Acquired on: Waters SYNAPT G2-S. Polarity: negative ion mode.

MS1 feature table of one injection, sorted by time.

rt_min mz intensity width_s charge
13.81 586.855 8.9e2 4 -
13.81 515.896 3.9e2 17 -
13.81 292.987 2.4e2 15 -
13.81 172.886 2.2e2 12 -
13.82 518.870 6.9e2 11 -
13.82 398.867 5.5e2 17 -
13.82 654.843 4.5e2 14 -
13.82 602.831 3.8e2 5 -
13.82 466.854 3.5e2 27 -
13.82 738.799 3.4e2 7 -
13.82 114.935 2.3e2 6 -
13.84 200.881 6.2e2 13 -
13.84 382.895 5.2e2 13 -
13.84 670.815 2.6e2 5 -
13.84 284.931 2.4e2 12 -
13.84 716.819 2.2e2 10 -
13.84 790.815 2.1e2 7 -
13.84 211.909 2.0e2 6 -
13.86 428.899 3.3e2 8 -
13.86 604.827 2.9e2 11 -
13.86 272.881 2.8e2 10 -
13.86 186.929 2.4e2 12 -
13.86 540.817 2.3e2 12 -
13.88 450.882 1.1e3 13 -
13.88 339.867 4.2e2 12 -
13.88 648.826 2.8e2 8 -
13.88 528.825 2.6e2 10 -
13.88 300.905 2.4e2 11 -
13.88 326.906 2.2e2 10 -
13.88 172.959 2.2e2 8 -
13.89 268.868 7.5e2 12 -
13.89 292.926 5.6e2 11 -
13.89 336.855 4.9e2 11 -
13.89 404.841 4.4e2 13 -
13.89 534.841 4.0e2 13 -
13.89 218.983 3.6e2 11 -
13.89 334.875 2.8e2 9 -
13.89 397.861 2.2e2 10 -
13.91 360.913 6.7e2 10 -
13.91 178.933 3.7e2 12 -
13.91 314.908 3.2e2 12 -
13.91 154.948 3.0e2 12 -
13.91 226.877 2.5e2 10 -
13.94 580.840 4.6e2 9 -
13.94 468.856 4.2e2 9 -
13.94 460.836 3.8e2 9 -
13.94 148.921 2.9e2 9 -
13.94 552.804 2.8e2 8 -
13.94 276.948 2.1e2 9 -
13.96 332.880 7.8e2 13 -
13.96 594.838 3.7e2 12 -
13.96 598.813 3.4e2 6 -
13.96 472.830 3.3e2 11 -
13.97 396.891 1.1e3 18 -
13.97 400.867 6.4e2 11 -
13.97 286.875 4.1e2 16 -
13.97 464.830 3.6e2 8 -
13.97 180.912 3.3e2 39 -
13.99 526.848 9.1e2 10 -
13.99 330.899 8.2e2 12 -
13.99 462.837 7.9e2 10 -
13.99 260.916 7.4e2 17 -
13.99 152.916 5.3e2 14 -
13.99 494.811 4.7e2 14 -
13.99 280.859 4.5e2 11 -
13.99 262.912 4.5e2 6 -
13.99 360.875 3.8e2 12 -
13.99 532.822 3.7e2 11 -
13.99 674.774 3.6e2 10 -
13.99 198.902 3.5e2 10 -
13.99 484.822 3.4e2 15 -
13.99 162.894 3.1e2 6 -
14.01 458.861 1.3e3 8 -
14.01 588.818 1.1e3 7 -
14.01 394.851 1.0e3 7 -
14.01 114.989 6.3e2 10 -
14.01 460.857 5.6e2 12 -
14.01 310.885 4.9e2 7 -
14.01 480.815 4.2e2 9 -
14.01 546.792 3.6e2 8 -
14.01 296.885 3.0e2 8 -
14.01 492.836 2.8e2 7 -
14.02 102.934 1.5e3 4 -
14.02 206.875 1.4e3 4 -
14.02 189.932 1.4e3 4 -
14.02 208.870 1.3e3 4 -
14.02 520.832 1.2e3 6 -
14.02 452.844 1.2e3 5 -
14.02 194.924 1.2e3 5 -
14.02 338.859 1.2e3 4 -
14.02 270.870 1.2e3 4 -
14.02 146.923 1.1e3 5 -
14.02 314.859 1.1e3 4 -
14.02 222.869 1.0e3 3 -
14.02 348.829 9.7e2 5 -
14.02 234.887 8.5e2 5 -
14.02 606.792 8.5e2 6 -
14.02 308.906 8.3e2 6 -
14.02 328.859 8.2e2 6 -
14.02 254.840 8.0e2 4 -
14.02 145.942 7.9e2 5 -
14.02 196.906 7.7e2 8 -
14.02 476.835 7.5e2 5 -
14.02 298.864 7.4e2 5 -
14.02 278.877 7.3e2 4 -
14.02 454.840 7.2e2 4 -
14.02 210.852 7.1e2 4 -
14.02 254.858 6.7e2 4 -
14.02 294.889 6.3e2 5 -
14.02 468.815 6.3e2 7 -
14.02 280.892 6.3e2 5 -
14.02 148.919 6.0e2 13 -
14.02 337.863 6.0e2 5 -
14.02 564.760 5.7e2 6 -
14.02 608.788 5.7e2 4 -
14.02 544.779 5.7e2 5 -
14.02 104.929 5.0e2 4 -
14.02 390.840 4.9e2 4 -
14.02 174.864 4.6e2 6 -
14.02 578.796 4.6e2 10 -
14.02 544.820 4.1e2 10 -
14.02 101.951 4.0e2 5 -
14.02 354.861 3.9e2 9 -
14.02 396.846 3.7e2 6 -
14.02 598.764 3.6e2 9 -
14.02 150.937 3.5e2 12 -
14.02 442.820 3.4e2 7 -
14.02 422.847 3.4e2 11 -
14.02 526.768 3.4e2 4 -
14.02 148.939 3.3e2 5 -
14.02 550.763 3.0e2 4 -
14.02 434.802 3.0e2 7 -
14.02 612.769 2.8e2 10 -
14.02 323.865 2.7e2 8 -
14.02 257.919 2.5e2 10 -
14.02 422.811 2.4e2 10 -
14.02 151.924 2.2e2 13 -
14.02 282.897 2.0e2 13 -
14.04 342.837 1.5e3 5 -
14.04 102.949 1.4e3 5 -
14.04 310.863 8.7e2 4 -
14.04 252.841 5.8e2 6 -
14.04 668.760 5.5e2 7 -
14.04 478.803 5.2e2 7 -
14.04 502.856 4.9e2 12 -
14.04 590.813 4.5e2 7 -
14.04 510.809 4.0e2 7 -
14.04 626.753 3.2e2 6 -
14.04 528.844 3.2e2 16 -
14.04 632.749 2.9e2 8 -
14.04 686.731 2.8e2 6 -
14.04 498.770 2.5e2 4 -
14.04 132.927 2.2e2 22 -
14.06 146.939 1.4e3 7 -
14.06 276.896 8.5e2 7 -
14.06 340.836 6.9e2 6 -
14.06 524.812 5.5e2 7 -
14.06 586.820 5.3e2 7 -
14.06 294.831 4.7e2 6 -
14.06 418.894 4.7e2 5 -
14.06 524.848 4.6e2 10 -
14.06 246.886 3.8e2 14 -
14.06 450.842 3.7e2 5 -
14.06 352.857 3.7e2 8 -
14.06 656.807 3.5e2 7 -
14.06 118.966 3.5e2 27 -
14.06 650.713 3.3e2 7 -
14.06 526.804 3.2e2 7 -
14.06 276.918 3.0e2 9 -
14.06 280.871 3.0e2 4 -
14.06 362.877 2.3e2 5 -
14.08 392.850 1.5e3 6 -
14.08 376.878 1.0e3 13 -
14.08 570.845 8.5e2 6 -
14.08 576.864 7.6e2 12 -
14.08 388.874 7.1e2 7 -
14.08 574.821 7.0e2 5 -
14.08 178.949 6.9e2 11 -
14.08 102.971 6.8e2 8 -
14.08 278.914 6.6e2 9 -
14.08 456.860 6.2e2 8 -
14.08 522.808 6.1e2 8 -
14.08 86.976 5.4e2 22 -
14.08 354.896 5.2e2 10 -
14.08 638.836 4.8e2 6 -
14.08 278.858 4.7e2 5 -
14.08 226.966 3.9e2 16 -
14.08 656.801 3.1e2 7 -
14.08 482.818 2.9e2 5 -
14.08 292.892 2.8e2 12 -
14.08 680.763 2.7e2 20 -
14.08 386.866 2.7e2 10 -
14.08 134.960 2.5e2 19 -
14.09 508.875 1.3e3 7 -
14.09 444.865 1.3e3 14 -
14.09 308.890 1.1e3 7 -
14.09 512.852 9.7e2 9 -
14.09 580.838 7.0e2 10 -
14.09 530.824 5.2e2 17 -
14.09 596.809 5.0e2 8 -
14.09 506.837 4.9e2 6 -
14.09 208.961 4.4e2 16 -
14.09 330.840 3.6e2 5 -
14.09 544.791 3.4e2 9 -
14.09 642.811 3.4e2 5 -
14.09 195.913 2.9e2 12 -
14.09 402.841 2.9e2 11 -
14.09 218.982 2.5e2 10 -
14.12 224.938 1.0e3 20 -
14.12 582.879 5.5e2 16 -
14.12 164.928 5.0e2 28 -
14.12 239.904 4.2e2 22 -
14.12 290.891 3.8e2 8 -
14.12 550.807 2.5e2 37 -
14.12 294.885 2.4e2 6 -
14.12 712.836 2.4e2 7 -
14.12 162.956 2.3e2 17 -
14.12 716.738 2.1e2 9 -
14.12 428.901 2.1e2 16 -
14.14 178.933 4.9e2 18 -
14.16 292.925 6.0e2 17 -
14.16 248.900 5.5e2 21 -
14.16 238.932 2.4e2 7 -
14.16 384.874 2.3e2 11 -
14.16 716.813 2.1e2 8 -
14.17 446.904 1.0e3 15 -
14.17 360.912 6.5e2 17 -
14.17 588.896 4.6e2 16 -
14.17 154.947 4.0e2 22 -
14.19 580.841 5.6e2 7 -
14.19 382.895 5.2e2 23 -
14.19 271.875 2.8e2 17 -
14.21 514.892 8.3e2 18 -
14.21 586.857 4.5e2 16 -
14.21 284.931 3.4e2 12 -
14.21 786.739 2.2e2 14 -
14.21 390.897 2.1e2 9 -
14.21 136.863 2.0e2 18 -
14.22 384.935 1.1e3 19 -
14.22 520.909 7.2e2 12 -
14.22 134.866 4.5e2 18 -
14.22 654.839 3.0e2 14 -
14.22 536.841 2.3e2 24 -
14.22 314.909 2.1e2 11 -
14.26 452.922 1.1e3 16 -
14.26 518.868 8.2e2 13 -
14.26 450.881 7.7e2 15 -
14.26 186.930 5.5e2 16 -
14.26 175.960 5.0e2 5 -
14.26 234.872 2.7e2 8 -
14.26 113.989 2.5e2 29 -
14.26 298.942 2.4e2 12 -
14.26 232.924 2.3e2 6 -
14.26 314.906 2.3e2 16 -
14.26 656.879 2.2e2 8 -
14.28 274.884 3.1e2 15 -
14.28 321.859 3.0e2 7 -
14.28 634.799 2.6e2 22 -
14.28 468.853 2.4e2 22 -
14.30 254.917 4.5e2 18 -
14.30 670.815 3.0e2 16 -
14.32 366.928 3.3e2 9 -
14.32 160.893 2.4e2 22 -
14.34 664.796 3.9e2 19 -
14.34 482.820 3.4e2 17 -
14.34 476.842 3.4e2 6 -
14.34 660.724 2.1e2 9 -
14.36 582.778 2.9e2 5 -
14.36 300.904 2.2e2 16 -
14.36 254.926 2.1e2 11 -
14.37 424.821 2.4e2 15 -
14.39 446.906 4.6e2 7 -
14.39 325.866 2.4e2 26 -
14.39 227.877 2.2e2 12 -
14.39 718.756 2.2e2 5 -
14.41 180.898 2.8e2 6 -
14.41 360.875 2.6e2 33 -
14.41 462.837 2.3e2 12 -
14.41 152.895 2.3e2 13 -
14.41 328.884 2.2e2 11 -
14.41 279.233 2.1e2 12 -
14.42 650.765 2.2e2 7 -
14.42 510.815 2.2e2 20 -
14.42 248.860 2.1e2 13 -
14.44 566.777 5.3e2 26 -
14.44 592.731 2.8e2 18 -
14.44 660.715 2.3e2 14 -
14.46 680.770 4.2e2 19 -
14.46 241.910 4.1e2 6 -
14.46 273.880 3.1e2 17 -
14.46 470.794 2.4e2 8 -
14.46 712.707 2.3e2 28 -
14.46 322.905 2.3e2 10 -
14.46 359.874 2.2e2 10 -
14.46 368.890 2.2e2 22 -
14.46 400.861 2.1e2 9 -
14.46 616.753 2.1e2 8 -
14.46 535.841 2.0e2 21 -
14.49 462.775 6.9e2 16 -
14.49 644.715 3.5e2 11 -
14.49 566.817 3.2e2 21 -
14.49 698.677 2.7e2 8 -
14.50 413.799 2.6e2 18 -
14.50 410.804 2.5e2 21 -
14.50 608.704 2.3e2 27 -
14.50 480.780 2.2e2 8 -
14.52 476.774 6.4e2 20 -
14.52 540.820 3.9e2 25 -
14.52 308.897 3.7e2 38 -
14.54 300.821 3.4e2 8 -
14.54 364.833 2.6e2 21 -
14.56 312.841 5.9e2 15 -
14.56 148.920 4.2e2 26 -
14.56 180.900 2.9e2 14 -
14.56 780.684 2.5e2 6 -
14.56 327.906 2.1e2 15 -
14.57 467.856 2.6e2 17 -
14.57 548.773 2.5e2 17 -
14.57 608.803 2.3e2 9 -
14.57 191.930 2.2e2 29 -
14.59 654.678 2.4e2 11 -
14.59 332.870 2.4e2 11 -
14.59 464.774 2.1e2 10 -
14.61 396.790 3.4e2 21 -
14.61 474.775 3.1e2 10 -
14.61 460.800 2.6e2 23 -
14.61 242.909 2.1e2 10 -
14.62 666.732 5.0e2 6 -
14.62 388.872 4.1e2 39 -
14.62 440.760 3.6e2 26 -
14.62 274.879 3.4e2 12 -
14.62 458.797 3.1e2 23 -
14.62 696.737 3.0e2 34 -
14.62 294.865 2.0e2 13 -
14.64 388.838 2.3e2 14 -
14.64 499.789 2.3e2 13 -
14.67 296.845 5.8e2 13 -
14.67 156.895 2.4e2 8 -
14.67 546.795 2.2e2 11 -
14.67 492.777 2.1e2 10 -
14.69 458.802 3.4e2 27 -
14.69 166.866 2.7e2 5 -
14.69 407.825 2.4e2 14 -
14.69 470.793 2.3e2 10 -
14.69 344.833 2.1e2 9 -
14.70 576.732 6.1e2 13 -
14.70 152.895 2.4e2 5 -
14.70 395.893 2.2e2 30 -
14.72 576.736 6.7e2 7 -
14.72 408.787 3.6e2 14 -
14.72 596.815 3.1e2 11 -
14.72 264.872 3.0e2 31 -
14.72 600.749 2.4e2 16 -
14.74 393.852 2.0e2 14 -
14.76 234.869 2.8e2 31 -
14.77 372.807 3.3e2 29 -
14.77 234.871 3.2e2 9 -
14.77 396.871 2.8e2 19 -
14.77 308.887 2.2e2 10 -
14.79 660.723 2.4e2 22 -
14.79 326.862 2.0e2 10 -
14.81 712.718 3.6e2 10 -
14.81 475.811 2.5e2 23 -
14.81 460.805 2.4e2 10 -
14.81 186.929 2.3e2 10 -
14.82 242.874 2.3e2 5 -
14.82 524.745 2.2e2 25 -
14.85 535.841 3.2e2 9 -
14.85 550.807 2.8e2 9 -
14.87 468.851 3.0e2 18 -
14.90 410.805 2.1e2 7 -
